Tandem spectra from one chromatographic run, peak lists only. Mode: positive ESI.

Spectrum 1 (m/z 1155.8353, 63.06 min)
(354.3301, 30) (515.3978, 30) (552.4297, 29)
(567.3852, 52) (569.5375, 84) (577.3655, 44)
(595.5157, 32) (633.7219, 38) (685.9221, 29)
(848.8536, 56) (874.3834, 40) (941.7080, 43)
(994.9084, 53) (1044.1450, 28) (1068.1290, 30)
(1095.9554, 45) (1138.2321, 100) (1139.1884, 48)

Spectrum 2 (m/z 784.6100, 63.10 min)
(184.0805, 6) (295.3506, 1) (364.3540, 2)
(365.3106, 1) (390.4153, 1) (391.4308, 9)
(392.3910, 41) (393.3735, 42) (394.3653, 18)
(420.4593, 1) (483.4753, 2) (643.7117, 100)
(644.5906, 2) (724.7222, 4) (725.7095, 4)
(749.7778, 2) (765.8147, 4) (766.7673, 14)

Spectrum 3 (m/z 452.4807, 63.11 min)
(111.1236, 3) (153.1899, 3) (298.3495, 10)
(311.2840, 4) (317.3197, 10) (325.7842, 5)
(355.4285, 3) (377.4019, 3) (378.4057, 4)
(396.4699, 6) (406.4375, 12) (407.4146, 3)
(410.4572, 7) (417.4062, 5) (433.6801, 8)
(434.5040, 100) (435.4041, 46) (443.4500, 3)

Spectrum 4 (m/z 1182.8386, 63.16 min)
(498.4731, 44) (529.4340, 22) (551.5651, 42)
(592.7214, 40) (594.3091, 27) (600.7723, 24)
(622.4913, 17) (697.0030, 100) (761.2046, 34)
(792.5596, 28) (859.0446, 20) (1019.9860, 20)
(1020.9731, 38) (1021.8175, 48) (1089.2761, 17)
(1139.2471, 22) (1164.9448, 84) (1166.2419, 33)

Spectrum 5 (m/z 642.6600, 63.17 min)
(296.3301, 19) (297.3337, 26) (352.3930, 14)
(353.3965, 30) (354.3995, 15) (441.4485, 15)
(442.4512, 16) (511.5265, 12) (512.5289, 20)
(525.5418, 13) (526.5452, 20) (540.5604, 21)
(554.5763, 23) (568.5921, 26) (582.6084, 27)
(596.6235, 25) (624.6547, 37) (642.6670, 100)

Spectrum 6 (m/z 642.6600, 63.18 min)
(296.3237, 11) (297.3417, 15) (352.4272, 13)
(441.4898, 9) (511.6010, 10) (512.6176, 9)
(525.6431, 11) (526.6554, 11) (540.6575, 10)
(553.6898, 9) (554.6866, 11) (568.6759, 10)
(581.7223, 10) (582.7333, 12) (595.6837, 10)
(596.7654, 12) (623.7883, 65) (624.7510, 100)

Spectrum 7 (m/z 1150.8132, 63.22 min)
(327.1956, 24) (437.4606, 17) (513.5236, 17)
(547.3827, 38) (548.4401, 51) (550.4622, 28)
(574.6888, 23) (604.8060, 20) (646.7673, 19)
(648.9338, 18) (663.7817, 45) (730.6193, 17)
(830.1487, 20) (884.9430, 16) (1051.0590, 23)
(1091.1808, 19) (1092.1783, 19) (1133.2897, 100)

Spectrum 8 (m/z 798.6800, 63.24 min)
(184.0672, 18) (309.2741, 8) (340.0565, 2)
(358.0519, 2) (391.4047, 2) (407.3832, 2)
(459.4302, 6) (618.8108, 3) (636.7812, 3)
(657.0671, 3) (657.6851, 100) (658.4786, 4)
(674.8762, 2) (738.8246, 2) (739.6895, 11)
(765.6614, 2) (780.8754, 24) (781.5940, 2)

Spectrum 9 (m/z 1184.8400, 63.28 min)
(169.1404, 25) (410.9314, 29) (450.7920, 32)
(498.2520, 27) (722.0065, 29) (751.3633, 34)
(794.5777, 38) (841.9807, 28) (880.1920, 28)
(948.1419, 35) (1022.7480, 100)

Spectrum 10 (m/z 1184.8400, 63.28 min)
(570.7229, 6) (598.7478, 8) (612.8145, 7)
(626.8671, 6) (697.0206, 6) (864.9027, 6)
(883.4639, 10) (902.2402, 7) (999.1439, 8)
(1018.7484, 6) (1022.9366, 100) (1023.9447, 50)
(1025.3682, 9) (1052.8207, 10) (1069.2748, 7)
(1097.2006, 15) (1167.0952, 24) (1177.0555, 8)

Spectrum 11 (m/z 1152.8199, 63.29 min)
(263.2673, 13) (490.3552, 16) (502.4277, 31)
(540.5897, 12) (549.4854, 68) (622.6172, 17)
(722.5657, 14) (730.7947, 14) (806.9818, 14)
(880.0956, 19) (886.7411, 18) (898.9089, 25)
(905.5883, 12) (991.1273, 17) (994.0248, 16)
(1121.1598, 15) (1135.2566, 100) (1144.0852, 22)

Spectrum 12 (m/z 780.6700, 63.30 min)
(264.3069, 54) (265.1607, 3) (354.4243, 3)
(390.3575, 19) (391.4138, 7) (392.3295, 2)
(418.4413, 2) (588.7521, 4) (600.7004, 100)
(601.6498, 2) (602.7858, 16) (618.7322, 28)
(655.7982, 3) (656.7504, 1) (721.6284, 5)
(737.6921, 2) (745.8619, 2) (762.8010, 6)

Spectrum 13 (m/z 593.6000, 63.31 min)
(239.2558, 5) (257.2357, 4) (267.2151, 4)
(282.3340, 4) (295.2849, 6) (296.3065, 5)
(309.3351, 30) (310.3214, 10) (327.3465, 13)
(338.3667, 5) (352.4120, 5) (533.6932, 5)
(537.5480, 16) (557.6375, 7) (565.6741, 9)
(574.7186, 12) (575.6943, 64) (576.7021, 100)

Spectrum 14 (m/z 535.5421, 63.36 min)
(95.0853, 66) (97.1009, 67) (99.0801, 21)
(109.1008, 100) (111.1166, 76) (121.1011, 23)
(123.1164, 87) (125.0954, 17) (125.1319, 30)
(135.1158, 22) (137.1317, 40) (149.1323, 37)
(151.1477, 33) (163.1483, 22) (191.1789, 21)
(268.2997, 17) (270.3144, 17) (517.5338, 28)

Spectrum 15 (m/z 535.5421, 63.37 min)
(123.0968, 3) (125.1365, 2) (181.1160, 3)
(191.1573, 2) (241.2164, 3) (268.3281, 3)
(296.3546, 2) (297.3033, 3) (353.3551, 2)
(367.3850, 3) (461.5240, 3) (479.2861, 7)
(493.5492, 6) (499.5808, 16) (516.7415, 10)
(517.6305, 100) (518.5765, 7) (519.1957, 4)

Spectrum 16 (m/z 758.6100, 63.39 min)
(184.1073, 13) (266.3017, 3) (364.3381, 100)
(365.4470, 2) (367.3925, 11) (392.3941, 35)
(393.4098, 2) (394.4445, 1) (395.4249, 39)
(617.7075, 5) (640.8833, 1) (641.8279, 4)
(709.8191, 3) (739.9944, 3) (740.7850, 23)

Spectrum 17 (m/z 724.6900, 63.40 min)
(340.1379, 25) (351.4097, 100) (364.4030, 23)
(390.3892, 9) (423.4157, 7) (468.5413, 6)
(508.7378, 8) (538.6390, 16) (627.7546, 9)
(666.8064, 29) (669.6295, 13) (679.4847, 12)
(681.6542, 42) (689.7474, 13) (706.0474, 22)
(706.8136, 68) (707.8409, 49) (708.6121, 60)

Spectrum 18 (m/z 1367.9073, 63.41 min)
(754.8682, 17) (788.4951, 22) (794.5706, 23)
(821.5955, 43) (823.5701, 56) (847.7721, 29)
(848.5175, 23) (967.9478, 19) (985.4312, 21)
(1003.1864, 16) (1016.0358, 16) (1028.7231, 19)
(1206.1353, 42) (1321.6637, 25) (1332.2351, 32)
(1333.9177, 24) (1335.0558, 16) (1350.1641, 100)

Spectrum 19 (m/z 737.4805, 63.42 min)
(184.1115, 14) (497.5067, 15) (550.7356, 22)
(551.7729, 17) (552.7814, 14) (583.7571, 11)
(617.7699, 27) (623.7594, 31) (624.8550, 20)
(639.6990, 36) (677.6617, 15) (679.8188, 11)
(681.7615, 45) (701.9159, 12) (702.6906, 33)
(718.9562, 51) (719.8793, 100) (720.7874, 29)

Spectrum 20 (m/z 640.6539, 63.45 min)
(264.2677, 30) (265.2516, 12) (282.2783, 48)
(296.3301, 17) (300.2889, 48) (318.2994, 21)
(340.3565, 16) (352.3926, 30) (380.4238, 11)
(426.4293, 35) (482.4913, 12) (496.5077, 27)
(510.5233, 16) (580.6009, 15) (594.6165, 19)
(604.5979, 13) (622.6039, 64) (640.6590, 100)

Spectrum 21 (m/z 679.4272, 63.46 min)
(282.2981, 1) (511.3211, 3) (567.3488, 41)
(621.8735, 3) (622.8373, 18) (623.4944, 100)
(624.6317, 2) (660.7798, 11) (661.7537, 12)
(662.7494, 2)

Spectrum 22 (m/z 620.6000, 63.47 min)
(264.3268, 7) (265.2944, 1) (282.3294, 2)
(356.4352, 6) (398.4581, 1) (590.7169, 20)
(602.7202, 100) (603.7427, 3)

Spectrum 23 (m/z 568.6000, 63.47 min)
(95.0853, 1) (109.1009, 1) (239.2365, 1)
(240.2395, 1) (267.2675, 22) (268.2710, 26)
(269.2740, 5) (296.3300, 6) (298.3102, 2)
(299.3129, 1) (300.3251, 4) (301.3286, 1)
(312.3254, 2) (313.3286, 2) (534.5597, 4)
(549.5781, 5) (550.5872, 4) (568.6010, 100)

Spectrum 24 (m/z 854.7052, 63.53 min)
(108.1259, 1) (124.9993, 7) (126.9638, 1)
(146.9809, 3) (178.9375, 1) (182.0878, 1)
(184.0726, 100) (185.0763, 12) (263.1804, 1)
(496.5380, 2) (524.2772, 2) (670.5966, 2)
(671.6114, 37) (711.2716, 1) (763.1006, 1)
(795.6069, 4)

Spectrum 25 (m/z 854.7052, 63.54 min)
(184.1116, 10) (185.0593, 2) (669.6906, 3)
(671.7874, 4) (712.9861, 2) (713.7759, 17)
(741.8009, 2) (742.9600, 2) (767.6736, 4)
(794.8567, 15) (795.7396, 100) (796.6998, 5)
(818.9426, 2) (819.7590, 2) (822.8250, 2)
(836.0070, 2) (836.8572, 25) (837.8105, 8)

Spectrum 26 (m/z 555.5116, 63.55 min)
(145.0517, 7) (173.1068, 28) (201.1445, 100)
(202.1174, 5) (203.2059, 3) (217.1935, 3)
(219.2187, 9) (298.3381, 3) (309.3593, 2)
(310.3725, 2) (457.4853, 2) (471.4016, 3)
(499.4419, 13) (500.4908, 3) (520.7355, 6)
(536.7789, 8) (537.6552, 25) (538.6365, 18)

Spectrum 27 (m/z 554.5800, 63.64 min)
(145.1114, 5) (158.0844, 5) (173.0686, 31)
(201.0990, 100) (202.0261, 3) (219.1349, 6)
(255.2837, 11) (297.3622, 4) (298.3694, 4)
(479.6632, 6) (491.4976, 4) (499.4699, 3)
(506.6840, 3) (518.7996, 3) (519.6243, 24)
(535.7087, 14) (536.6974, 31) (537.6163, 69)

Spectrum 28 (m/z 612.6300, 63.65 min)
(300.2895, 6) (324.3851, 11) (342.3746, 23)
(352.4106, 12) (355.1452, 10) (356.1981, 17)
(357.0848, 24) (370.4151, 35) (380.4280, 14)
(398.4392, 48) (426.4810, 61) (440.5031, 8)
(556.5660, 8) (577.6931, 6) (578.8315, 17)
(593.8077, 7) (594.7233, 100) (595.6671, 11)

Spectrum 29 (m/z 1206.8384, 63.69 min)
(466.3373, 8) (566.7579, 13) (567.6962, 8)
(602.6466, 11) (604.5598, 7) (624.6520, 8)
(630.7938, 15) (646.3562, 8) (703.0378, 7)
(755.8014, 9) (791.8799, 8) (896.8800, 8)
(1044.0825, 53) (1045.0325, 100) (1046.3958, 8)
(1119.9316, 9) (1170.0781, 10) (1189.3224, 19)

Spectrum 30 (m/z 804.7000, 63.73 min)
(184.0793, 100) (185.0583, 14) (414.4094, 2)
(441.4902, 1) (531.4896, 2) (575.6751, 1)
(605.7573, 1) (619.8202, 2) (663.6196, 7)
(680.7426, 14) (681.8024, 3) (746.8136, 1)
(761.6754, 31) (762.8088, 2) (772.9338, 1)
(785.9933, 3) (786.8593, 21) (787.8856, 3)

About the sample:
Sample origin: Homo sapiens
Mass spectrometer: LTQ Orbitrap Velos
Study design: Lipidomics of primary human airway epithelial cells infected with icMERS-CoV or mock-infected, sampled over a 0-48 h time course. The study asks how the host lipid profile changes during coronavirus infection.
Preparation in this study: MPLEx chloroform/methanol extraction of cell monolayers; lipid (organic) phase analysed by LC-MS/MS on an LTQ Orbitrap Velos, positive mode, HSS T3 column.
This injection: material: primary human airway epithelial cells; treatment: mock infection; method: lipidomics LC-MS/MS positive mode, HSS T3 column, LTQ Orbitrap Velos; time: 36 h
Data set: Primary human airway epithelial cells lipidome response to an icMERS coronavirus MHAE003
